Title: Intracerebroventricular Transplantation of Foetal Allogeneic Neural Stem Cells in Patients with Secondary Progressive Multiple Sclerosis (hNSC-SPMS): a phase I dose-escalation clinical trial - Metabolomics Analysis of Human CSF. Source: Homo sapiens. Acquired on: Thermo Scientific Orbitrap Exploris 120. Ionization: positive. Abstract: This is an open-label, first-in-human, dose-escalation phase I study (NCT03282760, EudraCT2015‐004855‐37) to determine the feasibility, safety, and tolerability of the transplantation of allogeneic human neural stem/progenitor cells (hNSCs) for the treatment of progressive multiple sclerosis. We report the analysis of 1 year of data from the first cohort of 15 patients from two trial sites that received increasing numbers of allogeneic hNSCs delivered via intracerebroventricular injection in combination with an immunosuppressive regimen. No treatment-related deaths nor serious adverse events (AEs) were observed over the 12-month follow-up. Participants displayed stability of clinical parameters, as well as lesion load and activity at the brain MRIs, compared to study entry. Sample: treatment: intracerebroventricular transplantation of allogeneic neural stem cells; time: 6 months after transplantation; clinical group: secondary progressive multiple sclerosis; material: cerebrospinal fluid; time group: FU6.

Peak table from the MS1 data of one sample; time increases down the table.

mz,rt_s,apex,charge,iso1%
140.0819,160,1.8e5,-,-
110.0715,160,1.7e5,-,-
69.0446,160,1.2e5,-,-
107.0606,160,9.3e4,-,-
435.2025,160,7.6e4,-,-
676.8647,160,7.5e4,-,-
125.0710,160,6.8e4,-,-
131.0816,160,4.7e4,-,-
83.0605,160,5.7e5,-,-
124.0871,160,5.2e5,-,-
548.3010,160,2.9e5,1,38
128.1183,160,2.4e5,-,-
87.0918,160,2.2e5,-,-
380.3371,160,1.9e5,1,23
913.1982,160,1.8e5,-,-
111.0919,160,1.7e5,-,-
126.1027,160,1.6e5,-,-
762.1807,160,1.2e5,1,69
179.0927,160,1.2e5,-,-
767.1361,160,1.1e5,1,56
97.0762,160,1.1e5,-,-
153.1135,160,1.0e5,-,-
927.2494,160,7.7e4,1,91
122.0714,160,7.4e4,-,-
760.8225,160,7.1e4,-,-
161.0822,160,6.3e4,-,-
363.3106,160,5.5e4,-,-
166.0975,160,5.2e4,-,-
176.1056,160,5.1e4,-,-
202.1087,160,4.9e4,-,-
101.1075,160,4.9e4,-,-
82.0526,160,4.0e4,-,-
545.0797,161,6.2e5,1,36
713.1073,161,4.2e5,1,60
424.3634,161,2.7e5,1,22
531.2744,161,2.4e5,1,38
576.3324,161,2.0e5,1,37
708.1515,161,1.5e5,-,-
540.1243,161,9.8e4,-,-
569.2303,161,7.9e4,-,-
108.0684,161,4.0e4,-,-
427.3031,161,3.7e5,1,24
655.1042,161,1.7e5,1,39
690.1412,161,1.6e5,1,57
763.0840,161,6.5e5,1,60
118.0864,161,2.0e5,-,-
561.1111,161,1.8e5,-,-
691.3139,161,1.7e5,-,-
717.0787,161,1.2e5,1,41
785.0660,161,1.1e5,1,70
114.0735,161,7.7e5,1,5
299.0618,161,6.9e5,-,-
336.1298,161,6.3e5,1,6
313.1138,161,5.4e5,-,-
427.2456,161,4.5e5,1,29
135.0030,161,3.9e5,-,-
917.1529,161,3.2e5,1,82
366.3731,161,3.1e5,1,26
281.0511,161,2.8e5,-,-
773.0740,161,1.7e5,1,68
316.0920,161,1.5e5,-,-
300.0609,161,1.3e5,-,-
171.9430,161,1.1e5,-,-
337.1286,161,9.0e4,-,-
314.1126,161,7.8e4,-,-
264.0902,161,7.2e4,-,-
921.1500,161,6.6e4,-,-
935.1637,161,5.6e4,1,88
338.1091,161,5.4e4,-,-
857.1057,161,5.1e4,1,83
282.0505,161,4.7e4,-,-
115.0731,161,4.5e4,-,-
790.1184,161,4.2e4,-,-
323.0769,161,4.0e4,-,-
835.1239,162,3.6e5,1,57
322.0777,162,2.5e5,-,-
397.2926,162,1.2e5,-,-
301.0586,162,8.0e4,-,-
335.0958,162,6.8e4,-,-
341.2663,162,5.7e5,1,21
499.1283,162,1.5e5,-,-
745.1545,162,1.0e5,1,57
744.8524,162,8.8e4,-,-
141.9586,162,5.3e4,-,-
788.6169,162,5.2e4,2,121
570.1712,162,4.4e5,1,44
521.1183,162,1.5e5,1,42
635.1484,162,1.5e5,-,-
723.1433,162,8.6e4,-,-
869.2221,162,6.8e4,1,65
505.0871,163,1.9e5,1,36
704.2115,163,1.6e5,-,-
914.1963,163,1.4e5,1,63
468.3896,163,1.1e5,-,-
171.1492,163,6.6e4,-,-
598.2027,163,6.0e4,1,44
523.0976,163,5.2e4,-,-
730.2454,163,4.0e4,-,-
912.1976,163,2.0e5,-,-
763.0841,163,7.1e5,1,60
80.0495,163,5.9e5,-,-
403.1275,163,2.6e5,1,27
420.1541,163,1.2e5,-,-
690.1414,163,1.1e5,-,-
785.0660,163,9.1e4,-,-
673.1146,163,5.9e4,-,-
692.1387,163,5.0e4,-,-
655.1041,163,2.3e5,1,60
695.0967,163,1.2e5,1,57
718.0797,163,5.3e4,-,-
380.3371,164,1.2e5,-,-
429.2613,164,7.9e4,-,-
597.2019,164,6.7e4,-,-
113.0711,164,3.6e5,-,-
124.0871,164,3.1e5,-,-
83.0605,164,2.6e5,-,-
472.9021,164,2.4e5,-,-
87.0918,164,1.6e5,-,-
397.2925,164,1.1e5,-,-
163.0978,164,8.4e4,-,-
101.0711,164,7.1e4,-,-
871.2221,164,4.0e4,-,-
621.0776,164,1.7e5,1,46
336.3109,164,9.7e4,-,-
387.3106,164,6.8e4,-,-
495.2907,165,8.0e4,-,-
319.2844,165,6.9e4,-,-
304.2999,165,6.6e4,-,-
422.3478,165,6.5e4,-,-
121.9663,165,4.3e5,-,-
247.1666,165,3.3e5,-,-
507.0947,165,6.2e4,1,40
555.1765,165,4.4e4,-,-
845.1133,165,2.8e5,-,-
123.9645,165,2.6e5,-,-
840.1580,165,9.6e4,-,-
707.4924,165,4.6e4,1,48
376.3187,165,4.1e4,-,-
785.1469,166,2.9e5,1,56
847.1118,166,1.6e5,1,50
780.1914,166,6.0e4,-,-
725.1428,166,5.6e4,1,56
873.1587,166,4.7e4,1,81
297.2401,166,6.1e5,1,18
87.0918,166,1.9e5,-,-
658.5106,166,6.8e4,1,39
841.1578,166,7.5e4,1,78
871.1808,166,2.4e5,1,73
427.2456,166,1.9e5,1,25
663.4661,166,1.2e5,1,47
880.2612,166,1.1e5,1,89
878.2842,166,9.5e4,-,-
689.0649,166,5.3e4,-,-
616.1226,166,4.1e4,-,-
110.5219,166,4.0e4,-,-
113.0711,167,5.6e5,-,-
124.0871,167,4.6e5,-,-
614.4842,167,1.5e5,1,37
879.2846,167,9.9e4,1,47
721.1853,167,7.6e4,-,-
716.2293,167,5.6e4,1,62
817.1935,167,2.1e5,1,60
570.4579,167,1.6e5,-,-
447.1847,167,1.2e5,-,-
540.1243,167,3.6e5,1,39
629.0985,167,2.6e5,1,40
565.0822,167,2.4e5,1,33
553.1004,167,2.0e5,-,-
846.1138,167,2.0e5,-,-
583.0932,167,1.2e5,1,58
561.1111,167,8.1e4,-,-
799.1624,167,7.9e4,1,74
651.0806,167,5.8e4,-,-
880.1661,167,3.9e4,-,-
575.4133,167,6.0e5,-,-
523.0976,167,2.9e5,1,47
469.3137,167,2.7e5,1,24
613.0672,167,1.6e5,1,39
697.0759,167,9.9e4,1,61
619.4396,168,3.1e5,1,31
540.8898,168,3.0e5,-,-
140.0682,168,2.5e5,-,-
422.8821,168,7.4e4,-,-
566.8889,168,6.7e5,-,-
114.0735,168,6.1e5,1,5
135.0029,168,5.7e5,-,-
270.9777,168,4.4e5,-,-
473.1151,168,3.9e5,1,32
467.1242,168,3.2e5,1,22
352.8976,168,2.8e5,-,-
420.8851,168,2.6e5,-,-
80.9479,168,2.3e5,-,-
242.9255,168,1.3e5,-,-
359.0286,168,1.2e5,1,23
474.9400,168,1.2e5,-,-
406.9525,168,1.1e5,-,-
171.9430,168,1.0e5,-,-
535.1707,168,8.4e4,1,56
554.1005,168,8.0e4,-,-
925.1718,168,7.5e4,1,84
